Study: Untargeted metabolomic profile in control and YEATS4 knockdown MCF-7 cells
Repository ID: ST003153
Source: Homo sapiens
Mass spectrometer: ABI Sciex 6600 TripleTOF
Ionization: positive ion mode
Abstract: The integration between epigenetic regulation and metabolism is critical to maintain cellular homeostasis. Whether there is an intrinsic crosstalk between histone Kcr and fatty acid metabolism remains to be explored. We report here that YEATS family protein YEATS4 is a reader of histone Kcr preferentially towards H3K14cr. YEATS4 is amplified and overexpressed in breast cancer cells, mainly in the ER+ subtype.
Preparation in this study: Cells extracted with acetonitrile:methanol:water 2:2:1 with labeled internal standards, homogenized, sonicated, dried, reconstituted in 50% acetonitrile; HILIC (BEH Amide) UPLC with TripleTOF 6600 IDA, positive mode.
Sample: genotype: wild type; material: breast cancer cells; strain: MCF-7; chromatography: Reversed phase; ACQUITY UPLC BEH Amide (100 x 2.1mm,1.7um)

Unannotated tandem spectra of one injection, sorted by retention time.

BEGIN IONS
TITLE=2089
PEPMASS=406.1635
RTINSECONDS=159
136.0652 999
137.0671 414
270.1194 181
138.0726 116
269.1248 100
268.1159 58
END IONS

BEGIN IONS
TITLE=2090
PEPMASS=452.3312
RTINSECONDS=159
452.3354 999
136.0669 539
86.0987 229
104.1107 229
240.1051 229
181.0296 183
125.0047 137
137.0720 137
184.0829 91
269.1133 91
270.1171 91
280.2768 91
422.2114 91
44.0514 46
71.0783 46
82.9475 46
99.0865 46
114.0735 46
END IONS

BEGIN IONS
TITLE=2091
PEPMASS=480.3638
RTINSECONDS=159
480.3596 999
104.1093 389
86.0974 98
184.0867 73
240.1117 73
452.3294 73
181.0334 58
66.9861 29
114.0675 29
125.0047 29
137.0638 29
42.9263 15
57.0691 15
60.0816 15
166.0700 15
259.0264 15
410.4917 15
421.2128 15
END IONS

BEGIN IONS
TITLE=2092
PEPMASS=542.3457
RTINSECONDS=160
136.0652 999
184.0810 632
407.1472 477
480.3750 346
542.3528 158
389.1480 95
483.2655 95
104.1121 63
146.9840 63
275.1106 63
293.1163 63
349.1330 63
359.2788 63
408.1403 63
71.0724 32
82.1177 32
86.0974 32
119.0254 32
END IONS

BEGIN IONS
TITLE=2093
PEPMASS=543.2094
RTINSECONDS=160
136.0652 999
408.1545 851
184.0772 107
390.1411 93
543.2042 82
276.0998 80
360.1237 67
350.1368 54
407.1585 47
END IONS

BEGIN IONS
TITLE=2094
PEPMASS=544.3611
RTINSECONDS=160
485.2820 999
544.3577 870
184.0791 812
136.0685 407
146.9857 372
86.0987 249
409.1488 204
408.1545 166
339.3008 150
137.0687 118
361.2875 66
277.1025 49
390.1383 49
391.1522 49
104.1107 33
185.0834 33
END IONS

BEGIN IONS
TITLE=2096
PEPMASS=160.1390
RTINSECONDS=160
101.0646 999
57.0351 536
86.0049 38
END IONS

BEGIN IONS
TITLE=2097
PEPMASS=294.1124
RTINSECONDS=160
136.0636 999
113.0431 122
73.0300 49
45.0334 33
57.0340 33
87.0467 33
101.0618 33
119.0392 33
137.0720 33
161.1054 33
181.0239 33
END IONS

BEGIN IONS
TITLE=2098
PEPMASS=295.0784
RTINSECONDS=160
159.0322 999
END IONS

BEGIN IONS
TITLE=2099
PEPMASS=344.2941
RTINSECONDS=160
85.0301 999
159.0322 298
60.0816 67
144.1051 54
285.2158 54
98.9872 40
327.0802 40
END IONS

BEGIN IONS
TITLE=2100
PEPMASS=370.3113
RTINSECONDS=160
85.0301 999
370.3106 161
60.0826 102
135.1194 69
144.1051 39
311.2389 39
209.1908 32
END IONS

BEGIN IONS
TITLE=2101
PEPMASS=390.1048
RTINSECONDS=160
136.0669 999
85.0327 214
370.3052 114
97.0297 76
119.0376 76
137.0704 76
159.0340 76
176.9982 76
191.1861 76
69.0375 38
102.0659 38
131.0485 38
135.1226 38
165.0573 38
191.0229 38
237.0358 38
254.2960 38
258.0502 38
END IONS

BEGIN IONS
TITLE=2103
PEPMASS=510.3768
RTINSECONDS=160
184.0772 999
466.3530 269
104.1136 103
240.1138 69
86.0974 34
94.0980 34
136.0702 34
181.0220 34
185.0873 34
189.7799 34
201.0177 34
202.9771 34
220.2590 34
234.1904 34
244.0541 34
268.1114 34
312.3407 34
407.2351 34
END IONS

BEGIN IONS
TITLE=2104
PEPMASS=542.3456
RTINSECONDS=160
136.0652 999
184.0772 700
407.1500 648
483.2779 136
146.9857 82
389.1535 82
275.1036 54
349.1488 54
510.4065 54
END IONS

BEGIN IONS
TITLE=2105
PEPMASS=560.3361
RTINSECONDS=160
501.2593 999
560.3369 966
162.9605 495
86.1013 198
136.0718 198
184.0810 198
407.1585 149
293.1139 99
483.2655 99
502.3423 99
67.0563 50
104.1107 50
159.0287 50
247.2502 50
275.1152 50
292.9094 50
339.3137 50
344.8162 50
END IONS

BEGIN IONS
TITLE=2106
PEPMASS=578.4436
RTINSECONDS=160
578.4417 999
184.0810 511
104.1064 331
560.4266 171
501.2656 121
519.3193 91
86.1000 60
395.3297 60
437.3464 60
518.3462 60
68.0103 30
87.0966 30
103.0423 30
185.0433 30
194.0142 30
258.1156 30
274.8030 30
328.8822 30
END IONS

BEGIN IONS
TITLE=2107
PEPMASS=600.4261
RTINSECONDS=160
600.4208 999
184.0810 545
104.1107 506
541.3616 167
578.4485 133
262.0706 100
542.3431 100
582.4201 100
114.0705 67
560.4366 67
63.0052 33
86.1039 33
185.0796 33
186.0771 33
258.1066 33
267.8468 33
417.3423 33
428.1316 33
END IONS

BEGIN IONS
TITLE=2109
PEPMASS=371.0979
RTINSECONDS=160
136.0668 999
85.0301 192
129.0594 165
86.0361 111
101.0603 67
61.0857 45
111.0526 45
112.0515 45
190.0257 45
192.0030 45
267.0100 45
END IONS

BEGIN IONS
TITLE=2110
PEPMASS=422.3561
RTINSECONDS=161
422.3554 999
86.1013 222
125.0046 221
184.0809 168
136.0651 78
60.0815 52
114.0704 52
166.0662 52
223.1423 52
71.0759 26
78.0010 26
85.0314 26
109.0784 26
135.0866 26
149.0253 26
179.1172 26
187.8968 26
191.8920 26
END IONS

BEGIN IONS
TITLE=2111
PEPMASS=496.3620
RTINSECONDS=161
184.0790 999
86.0986 32
496.3624 32
END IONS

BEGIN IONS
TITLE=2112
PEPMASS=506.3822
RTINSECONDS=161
506.3849 999
104.1077 278
184.0809 233
86.1000 111
181.0295 84
240.1093 84
125.0030 56
365.3186 56
496.3437 56
59.9258 28
95.8978 28
128.0731 28
135.8390 28
136.0340 28
137.0555 28
166.0571 28
209.9434 28
259.9770 28
END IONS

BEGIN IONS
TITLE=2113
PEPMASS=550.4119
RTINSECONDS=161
550.4138 999
184.0828 917
104.1092 535
506.3786 286
532.4063 119
84.8863 40
114.0674 40
138.8348 40
200.7904 40
264.2088 40
276.9994 40
297.8922 40
443.1432 40
460.5196 40
473.3101 40
491.3031 40
507.2550 40
545.9323 40
END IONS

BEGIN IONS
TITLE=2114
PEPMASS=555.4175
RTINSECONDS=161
184.0790 999
550.4006 125
555.4104 64
104.1049 43
532.3901 43
END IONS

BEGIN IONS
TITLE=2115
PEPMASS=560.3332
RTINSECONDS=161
501.2589 999
560.3330 808
162.9586 686
86.1000 320
184.0828 320
293.1113 320
136.0684 214
96.9217 107
104.1092 107
155.1360 107
171.1869 107
189.1182 107
191.9543 107
268.1249 107
269.0762 107
294.0913 107
339.2953 107
364.0117 107
END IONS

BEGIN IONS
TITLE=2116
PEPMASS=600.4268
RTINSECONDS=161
600.4307 999
184.0771 626
104.1120 442
262.0659 109
501.2715 109
541.3644 109
582.4128 109
542.3459 73
80.8793 36
86.1052 36
109.1004 36
114.0554 36
185.0928 36
186.0865 36
233.0346 36
243.2927 36
258.1312 36
333.1186 36
END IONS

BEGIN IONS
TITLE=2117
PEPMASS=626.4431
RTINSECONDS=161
626.4375 999
104.1106 590
184.0771 585
600.4203 245
608.4362 113
262.0659 75
297.1093 75
132.8500 38
138.0560 38
167.9241 38
185.0584 38
189.7778 38
215.0259 38
223.0877 38
310.0497 38
338.6639 38
369.3238 38
408.1400 38
END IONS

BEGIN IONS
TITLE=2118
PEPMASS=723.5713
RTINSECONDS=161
723.5640 999
664.4912 462
626.4516 117
540.5081 51
181.0162 34
184.0866 34
608.4293 34
44.9805 17
46.9605 17
86.1039 17
104.1106 17
140.0828 17
146.9736 17
249.2118 17
283.6867 17
315.7075 17
341.9825 17
348.9988 17
END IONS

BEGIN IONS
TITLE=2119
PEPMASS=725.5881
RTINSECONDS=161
725.5954 999
666.5070 577
723.5790 317
664.4912 108
542.5062 86
86.0986 65
540.5081 43
655.6992 43
665.4769 43
47.9256 22
101.8516 22
146.9771 22
226.8122 22
268.1203 22
438.5195 22
669.8891 22
685.5293 22
723.3182 22
END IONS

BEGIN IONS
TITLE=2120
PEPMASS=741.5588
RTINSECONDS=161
725.5878 999
682.4786 472
666.4997 312
162.9514 110
542.4899 110
86.0986 55
214.0440 55
222.9807 55
314.0491 55
415.9966 55
434.2303 55
438.8992 55
543.9507 55
558.4882 55
600.5167 55
607.1161 55
608.7308 55
663.2021 55
END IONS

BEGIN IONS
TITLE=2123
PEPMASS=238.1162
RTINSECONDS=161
120.0840 999
119.0375 399
110.0375 327
137.0522 247
67.0286 98
94.0447 88
103.0579 84
82.0412 69
55.0311 64
92.0264 42
END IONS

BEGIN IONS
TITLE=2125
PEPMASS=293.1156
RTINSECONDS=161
136.0651 999
END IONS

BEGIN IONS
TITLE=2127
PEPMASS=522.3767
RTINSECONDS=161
184.0790 999
522.3723 35
END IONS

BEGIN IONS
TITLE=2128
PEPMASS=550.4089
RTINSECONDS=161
184.0790 999
550.4039 703
104.1077 590
532.3901 139
522.3820 51
86.1000 32
END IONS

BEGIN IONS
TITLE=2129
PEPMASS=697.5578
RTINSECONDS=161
697.5477 999
638.4824 464
550.4072 172
514.4750 145
86.0974 93
184.0847 93
104.1120 47
336.1573 47
492.4937 47
129.1728 23
129.9422 23
131.9718 23
151.9734 23
168.9309 23
185.7914 23
203.1051 23
221.1900 23
224.1827 23
END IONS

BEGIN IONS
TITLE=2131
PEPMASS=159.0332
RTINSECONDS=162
76.9275 999
115.0588 999
131.0695 999
142.0711 999
72.0449 500
87.0704 500
91.0570 500
97.0311 500
129.0612 500
130.0658 500
132.0818 500
44.0318 428
44.9881 428
46.0672 428
50.9982 428
51.9044 428
54.9634 428
56.8898 428
END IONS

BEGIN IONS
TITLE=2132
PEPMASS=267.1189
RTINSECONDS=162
151.0689 999
136.0637 137
134.0418 106
99.0446 101
117.0558 94
177.0900 67
73.0324 59
137.0721 44
71.0499 33
END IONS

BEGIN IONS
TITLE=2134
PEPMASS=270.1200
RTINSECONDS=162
136.0670 999
137.0688 92
138.0710 47
END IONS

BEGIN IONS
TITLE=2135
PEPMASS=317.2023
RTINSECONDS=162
136.0670 999
254.1684 372
196.1755 353
137.0672 235
272.1745 194
237.1376 132
138.0694 95
147.0846 95
132.0140 71
226.1696 71
300.1697 71
67.0552 47
70.0678 47
73.0156 47
76.0266 47
81.0704 47
83.0884 47
93.0729 47
END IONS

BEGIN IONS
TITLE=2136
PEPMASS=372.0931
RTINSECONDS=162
136.0653 999
191.0192 40
END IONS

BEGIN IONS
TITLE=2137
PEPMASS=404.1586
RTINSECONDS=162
136.0670 999
268.1161 177
END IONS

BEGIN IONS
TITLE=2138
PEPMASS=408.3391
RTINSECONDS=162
136.0670 999
408.3421 819
125.0032 327
268.1161 313
86.0988 288
184.0811 217
60.0827 73
END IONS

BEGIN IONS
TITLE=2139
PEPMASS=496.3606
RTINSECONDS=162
184.0792 999
END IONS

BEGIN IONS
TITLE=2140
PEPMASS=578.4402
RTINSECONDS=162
184.0811 999
578.4420 557
104.1107 358
560.4303 85
86.1001 46
125.0001 46
478.3598 46
496.3694 46
136.0620 30
313.2903 30
518.3337 30
519.3292 30
END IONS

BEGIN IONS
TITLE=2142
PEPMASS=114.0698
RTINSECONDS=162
44.0514 999
43.0304 134
END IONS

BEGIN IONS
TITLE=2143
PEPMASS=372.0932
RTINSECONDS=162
136.0670 999
191.0250 32
END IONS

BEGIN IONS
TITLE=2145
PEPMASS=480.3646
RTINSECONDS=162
480.3660 999
104.1093 226
240.1074 89
184.0792 73
339.3061 63
86.1001 41
125.0016 32
181.0335 28
60.0805 9
111.1150 9
166.0755 9
END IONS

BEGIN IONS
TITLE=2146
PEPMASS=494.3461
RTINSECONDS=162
184.0773 999
480.3660 86
136.0653 45
END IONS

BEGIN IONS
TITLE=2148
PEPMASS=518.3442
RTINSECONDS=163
459.2664 999
146.9841 865
268.1161 826
518.3497 715
313.2829 638
184.0754 585
136.0686 415
86.0975 291
508.3990 244
104.1079 98
112.8953 98
381.3173 98
95.0904 49
159.0695 49
239.2415 49
339.2776 49
372.1060 49
391.0551 49
END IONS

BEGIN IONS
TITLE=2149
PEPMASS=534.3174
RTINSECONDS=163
475.2451 999
534.3187 866
86.1001 348
136.0670 348
162.9588 348
184.0830 348
313.2903 348
459.2785 348
516.3550 348
518.3529 348
104.1136 174
133.0916 174
145.0177 174
146.9892 174
267.7158 174
268.0977 174
278.9164 174
286.7845 174
END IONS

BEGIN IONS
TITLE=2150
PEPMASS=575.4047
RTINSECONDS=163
104.1122 999
184.0773 666
262.0708 666
263.0660 666
268.1207 666
392.3151 666
475.2298 666
534.3057 666
137.0688 333
219.9255 333
279.9524 333
401.8365 333
467.0272 333
493.0529 333
513.2747 333
516.3007 333
536.5756 333
557.3936 333
END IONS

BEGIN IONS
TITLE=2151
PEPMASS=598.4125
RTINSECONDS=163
598.4152 999
184.0773 746
104.1079 675
580.4007 119
86.1001 37
258.1226 25
262.0572 25
596.5533 25
END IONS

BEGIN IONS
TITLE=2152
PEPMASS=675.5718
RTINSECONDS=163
184.0792 999
675.5728 96
598.3945 39
END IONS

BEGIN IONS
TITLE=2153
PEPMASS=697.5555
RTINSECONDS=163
184.0773 999
697.5598 482
675.5764 353
638.4726 330
514.4726 109
73.0300 54
86.1014 54
110.1305 54
125.0001 54
141.9589 54
288.1332 54
415.7592 54
544.1777 54
568.0449 54
657.5511 54
680.4581 54
428.4372 47
432.8907 47
END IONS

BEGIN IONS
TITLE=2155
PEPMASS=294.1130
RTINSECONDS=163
136.0652 999
113.0431 60
115.0241 37
END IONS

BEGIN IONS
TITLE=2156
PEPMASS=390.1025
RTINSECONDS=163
136.0652 999
97.0366 39
390.0994 32
END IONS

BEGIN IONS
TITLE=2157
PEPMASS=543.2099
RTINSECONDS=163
136.0652 999
408.1487 816
390.1410 85
350.1447 58
276.0951 47
543.2139 38
END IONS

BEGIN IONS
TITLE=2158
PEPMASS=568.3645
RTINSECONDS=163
184.0791 999
104.1078 177
550.3615 44
408.1487 42
136.0701 33
END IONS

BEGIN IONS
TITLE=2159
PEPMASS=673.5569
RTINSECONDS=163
184.0791 999
568.3660 37
END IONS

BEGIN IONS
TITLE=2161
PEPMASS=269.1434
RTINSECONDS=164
137.0687 999
136.0669 880
END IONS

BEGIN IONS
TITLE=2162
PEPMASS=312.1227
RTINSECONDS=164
136.0669 999
137.0670 476
END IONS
